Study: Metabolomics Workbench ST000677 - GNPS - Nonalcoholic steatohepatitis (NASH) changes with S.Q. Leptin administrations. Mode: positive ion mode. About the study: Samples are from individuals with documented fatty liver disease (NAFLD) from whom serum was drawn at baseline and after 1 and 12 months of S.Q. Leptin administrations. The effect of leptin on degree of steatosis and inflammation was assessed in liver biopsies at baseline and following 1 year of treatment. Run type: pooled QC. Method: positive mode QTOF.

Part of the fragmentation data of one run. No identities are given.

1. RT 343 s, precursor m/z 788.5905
184.0723 ... 12,
730.5380 ... 100,
788.5922 ... 28

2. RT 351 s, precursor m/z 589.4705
59.0624 ... 100,
175.1505 ... 8

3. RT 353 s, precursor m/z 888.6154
184.0732 ... 7,
341.3045 ... 5,
342.3085 ... 4,
627.5336 ... 17,
628.5375 ... 100,
830.5701 ... 92

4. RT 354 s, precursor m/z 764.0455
184.0733 ... 22,
185.0765 ... 7,
542.4888 ... 14,
579.5381 ... 5,
619.4644 ... 7,
622.4838 ... 8,
666.4709 ... 13,
666.5013 ... 6,
667.4610 ... 3,
667.5042 ... 3,
682.4323 ... 6,
703.9984 ... 2,
704.5761 ... 12,
705.5786 ... 100,
705.6475 ... 4,
706.5706 ... 8,
725.5542 ... 60,
725.6036 ... 2,
726.5232 ... 3,
726.5502 ... 6,
726.5765 ... 6,
734.0488 ... 11,
743.4498 ... 3,
743.4940 ... 2,
764.0521 ... 48

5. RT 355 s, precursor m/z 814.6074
184.0729 ... 11,
756.5564 ... 100,
814.6039 ... 29

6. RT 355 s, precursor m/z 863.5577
264.2674 ... 13,
265.2712 ... 9,
502.4963 ... 4,
503.5004 ... 8,
520.5063 ... 27,
521.5135 ... 62,
538.5186 ... 5,
539.5173 ... 11,
603.5342 ... 38,
683.5616 ... 4,
805.5602 ... 2,
845.6191 ... 100

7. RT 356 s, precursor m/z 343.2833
71.0736 ... 2,
79.0584 ... 2,
82.0627 ... 2,
86.0992 ... 5,
124.9993 ... 9,
163.0728 ... 3,
166.0593 ... 5,
184.0735 ... 94,
208.2054 ... 3,
236.2348 ... 4,
240.2410 ... 9,
256.2769 ... 3,
264.2682 ... 100,
302.1413 ... 10,
327.0137 ... 3

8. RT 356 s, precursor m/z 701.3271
86.0955 ... 9,
184.0727 ... 100

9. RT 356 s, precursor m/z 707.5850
184.0734 ... 16,
185.0759 ... 9,
186.0785 ... 11,
187.0782 ... 3,
188.0835 ... 1,
689.5655 ... 1,
705.3329 ... 1,
707.5867 ... 100

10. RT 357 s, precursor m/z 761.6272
184.0737 ... 24,
703.5748 ... 100,
761.6180 ... 24

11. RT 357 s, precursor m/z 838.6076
184.0728 ... 10,
780.5530 ... 100,
838.6065 ... 22

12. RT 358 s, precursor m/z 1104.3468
184.0732 ... 9,
542.4999 ... 6,
666.4895 ... 11,
667.4785 ... 5,
703.5740 ... 67,
703.6280 ... 3,
725.5593 ... 86,
726.5697 ... 36,
727.5480 ... 5,
727.5687 ... 2,
778.5339 ... 7,
779.5291 ... 3,
779.5534 ... 6,
780.5399 ... 5,
780.5640 ... 3,
802.5164 ... 2,
802.5487 ... 7,
1104.3387 ... 100

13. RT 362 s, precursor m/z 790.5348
184.0723 ... 4,
369.3492 ... 11,
404.3875 ... 5,
502.3280 ... 1,
585.4957 ... 1,
607.4667 ... 12,
731.4607 ... 14,
732.5421 ... 1,
743.4451 ... 1,
751.5582 ... 1,
752.5624 ... 1,
766.5296 ... 1,
778.5374 ... 1,
782.5652 ... 1,
783.5511 ... 1,
788.0208 ... 1,
790.5446 ... 100

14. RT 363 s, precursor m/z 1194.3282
621.4876 ... 3,
645.4830 ... 2,
719.4612 ... 2,
719.4887 ... 2,
725.5797 ... 2,
726.5480 ... 1,
743.4394 ... 1,
745.4715 ... 5,
745.4977 ... 2,
751.5623 ... 2,
751.5833 ... 2,
752.5599 ... 2,
769.4783 ... 3,
778.5291 ... 14,
779.5289 ... 2,
802.5424 ... 19,
802.6068 ... 1,
803.5647 ... 2,
804.5516 ... 47,
805.5311 ... 2,
805.5573 ... 2,
805.5905 ... 1,
806.5461 ... 1,
806.5782 ... 2,
828.5518 ... 20,
829.5567 ... 3,
1194.3217 ... 100

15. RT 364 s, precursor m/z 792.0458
146.9824 ... 3,
184.0737 ... 13,
369.3513 ... 38,
370.3564 ... 37,
404.3894 ... 15,
405.3938 ... 12,
595.4623 ... 11,
595.4847 ... 4,
596.4681 ... 8,
603.5115 ... 5,
603.5358 ... 18,
607.4508 ... 5,
608.4658 ... 4,
621.4791 ... 15,
622.4982 ... 8,
719.4424 ... 4,
719.4713 ... 9,
719.4927 ... 4,
720.4632 ... 9,
732.4534 ... 3,
733.4732 ... 6,
745.4822 ... 19,
746.4819 ... 14,
752.5844 ... 4,
775.5596 ... 2,
778.5339 ... 100,
779.5435 ... 75,
780.5391 ... 3,
782.5475 ... 4,
783.5457 ... 2,
783.5806 ... 6,
792.0380 ... 62

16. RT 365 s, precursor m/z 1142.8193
568.5002 ... 3,
569.5065 ... 1,
621.4857 ... 2,
666.4783 ... 2,
692.4817 ... 2,
692.5049 ... 5,
693.5109 ... 3,
719.4589 ... 1,
719.4835 ... 1,
725.5540 ... 19,
726.5588 ... 4,
728.5264 ... 1,
745.4735 ... 4,
751.5723 ... 51,
752.5797 ... 23,
753.5874 ... 1,
766.5371 ... 1,
778.5002 ... 1,
778.5355 ... 14,
779.5312 ... 2,
804.5499 ... 21,
805.5469 ... 3,
805.5808 ... 2,
828.5717 ... 3,
1142.8319 ... 100

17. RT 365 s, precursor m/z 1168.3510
568.5104 ... 1,
621.4885 ... 2,
666.4777 ... 2,
692.4891 ... 3,
692.5195 ... 2,
693.5099 ... 1,
725.5482 ... 4,
725.5728 ... 6,
726.5504 ... 3,
726.5733 ... 2,
728.5182 ... 1,
743.4794 ... 1,
745.4775 ... 1,
745.5055 ... 1,
746.5001 ... 1,
751.5693 ... 27,
752.5764 ... 11,
756.5256 ... 1,
769.4475 ... 1,
769.4653 ... 1,
778.5375 ... 8,
779.5327 ... 2,
790.5073 ... 1,
802.5322 ... 7,
803.5330 ... 1,
803.5649 ... 2,
804.4893 ... 1,
804.5607 ... 16,
805.5375 ... 2,
805.5692 ... 2,
828.5440 ... 7,
829.5452 ... 2,
829.5752 ... 2,
1138.3114 ... 1,
1164.6670 ... 1,
1168.3381 ... 100

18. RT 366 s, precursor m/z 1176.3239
583.4866 ... 1,
707.4609 ... 2,
720.4567 ... 2,
726.5746 ... 1,
745.4700 ... 3,
751.5680 ... 5,
751.5981 ... 2,
752.5821 ... 5,
756.5367 ... 1,
766.5256 ... 18,
766.5706 ... 3,
767.5238 ... 2,
767.5560 ... 2,
768.5346 ... 3,
778.5369 ... 7,
779.5315 ... 4,
782.5633 ... 1,
782.5792 ... 2,
790.5668 ... 2,
803.5348 ... 1,
804.5513 ... 43,
805.5420 ... 5,
805.5731 ... 1,
806.5693 ... 2,
817.5529 ... 2,
828.5241 ... 2,
828.5536 ... 1,
828.5812 ... 1,
829.5499 ... 3,
829.5814 ... 3,
1018.7422 ... 1,
1146.3708 ... 1,
1172.5604 ... 1,
1176.3193 ... 100

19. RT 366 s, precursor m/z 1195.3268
745.4861 ... 8,
751.5724 ... 4,
753.5815 ... 1,
766.5427 ... 2,
769.4891 ... 2,
778.5314 ... 3,
778.5565 ... 5,
779.5429 ... 7,
802.5296 ... 4,
803.5779 ... 2,
804.5543 ... 65,
805.5540 ... 14,
806.5387 ... 2,
806.5753 ... 3,
828.5330 ... 2,
828.5515 ... 2,
828.5674 ... 4,
829.5231 ... 2,
829.5587 ... 4,
830.5484 ... 2,
1195.3298 ... 100

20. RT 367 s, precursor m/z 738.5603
184.0730 ... 7,
313.2735 ... 12,
542.4958 ... 11,
549.4914 ... 3,
568.5123 ... 7,
597.4882 ... 100,
666.4893 ... 9,
679.4954 ... 6,
692.5070 ... 11,
721.5466 ... 3,
725.5549 ... 30

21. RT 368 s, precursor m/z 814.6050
184.0729 ... 13,
756.5534 ... 100

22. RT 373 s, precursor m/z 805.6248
184.0725 ... 100,
600.5019 ... 2,
621.4821 ... 4,
622.4898 ... 24,
645.4976 ... 3,
745.4766 ... 8,
746.4790 ... 29,
769.4807 ... 4,
782.5718 ... 21,
787.6085 ... 5

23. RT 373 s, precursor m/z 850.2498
147.0618 ... 1,
184.0715 ... 2,
207.0376 ... 1,
221.0899 ... 1,
223.0616 ... 3,
267.0004 ... 3,
281.0502 ... 8,
297.0851 ... 3,
341.0157 ... 6,
353.9485 ... 1,
355.0707 ... 29,
371.0991 ... 23,
415.0311 ... 1,
429.0887 ... 11,
445.1180 ... 13,
463.1229 ... 1,
463.1357 ... 1,
503.1013 ... 3,
503.1344 ... 2,
519.1365 ... 5,
577.1203 ... 4,
732.5339 ... 1,
732.5511 ... 1,
815.2120 ... 15,
850.2529 ... 100

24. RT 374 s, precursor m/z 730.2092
125.0013 ... 3,
184.0736 ... 100,
185.0756 ... 5,
728.2875 ... 2

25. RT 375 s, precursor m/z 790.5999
184.0736 ... 45,
649.5169 ... 6,
732.5524 ... 100,
782.5687 ... 7

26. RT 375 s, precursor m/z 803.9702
124.9991 ... 3,
184.0731 ... 96,
185.0761 ... 11,
599.5150 ... 3,
621.4864 ... 50,
745.4805 ... 54,
782.5688 ... 100,
783.5728 ... 89,
784.5741 ... 22

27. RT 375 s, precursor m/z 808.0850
125.0002 ... 5,
184.0733 ... 100,
185.0764 ... 19,
186.0780 ... 2,
804.9993 ... 3

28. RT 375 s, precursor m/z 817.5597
184.0741 ... 21,
185.0778 ... 3,
647.4984 ... 2,
758.5600 ... 6,
758.5828 ... 6,
759.5737 ... 100,
804.5672 ... 2,
805.5552 ... 4,
806.5676 ... 17,
809.5792 ... 2,
810.6008 ... 3

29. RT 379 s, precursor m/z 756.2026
124.9999 ... 2,
184.0722 ... 100,
754.1260 ... 8

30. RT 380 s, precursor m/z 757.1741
125.0007 ... 2,
184.0728 ... 100,
185.0792 ... 5,
478.3354 ... 2,
496.3344 ... 2

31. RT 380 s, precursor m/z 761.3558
124.9991 ... 3,
184.0724 ... 100,
185.0755 ... 43,
186.0770 ... 29,
187.0794 ... 4,
759.1504 ... 4

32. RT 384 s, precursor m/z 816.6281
184.0730 ... 13,
758.5699 ... 100,
816.6175 ... 24

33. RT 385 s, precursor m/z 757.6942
184.0729 ... 100,
185.0751 ... 10,
756.1536 ... 5

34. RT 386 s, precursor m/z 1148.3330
184.0725 ... 5,
597.4799 ... 2,
721.4799 ... 7,
758.5687 ... 77,
759.5729 ... 6,
760.5859 ... 3,
780.5511 ... 100,
781.5588 ... 5,
808.6036 ... 4,
1148.3381 ... 35

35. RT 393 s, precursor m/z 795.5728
184.0732 ... 19,
579.5337 ... 10,
601.5204 ... 3,
623.5029 ... 10,
747.4937 ... 13,
778.5577 ... 3,
784.5847 ... 100,
785.5736 ... 4,
785.6016 ... 4

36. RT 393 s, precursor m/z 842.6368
184.0733 ... 10,
784.5866 ... 100,
842.6400 ... 24

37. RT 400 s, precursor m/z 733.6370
124.9991 ... 2,
184.0732 ... 100,
185.0764 ... 32,
186.0777 ... 12,
715.6002 ... 5,
731.2734 ... 4

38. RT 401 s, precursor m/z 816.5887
184.0729 ... 15,
757.5177 ... 1,
758.5698 ... 25,
816.5926 ... 100

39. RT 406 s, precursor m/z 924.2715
207.0300 ... 1,
221.0862 ... 1,
223.0614 ... 1,
266.9976 ... 3,
281.0502 ... 3,
297.0865 ... 2,
341.0174 ... 6,
355.0677 ... 18,
371.1009 ... 20,
429.0885 ... 16,
445.1153 ... 12,
503.1104 ... 2,
519.1358 ... 3,
577.1214 ... 1,
593.1606 ... 1,
889.2382 ... 11,
924.2644 ... 100

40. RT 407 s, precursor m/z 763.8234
124.9993 ... 3,
184.0726 ... 100,
185.0757 ... 50,
186.0770 ... 38,
187.0800 ... 6,
761.1622 ... 8
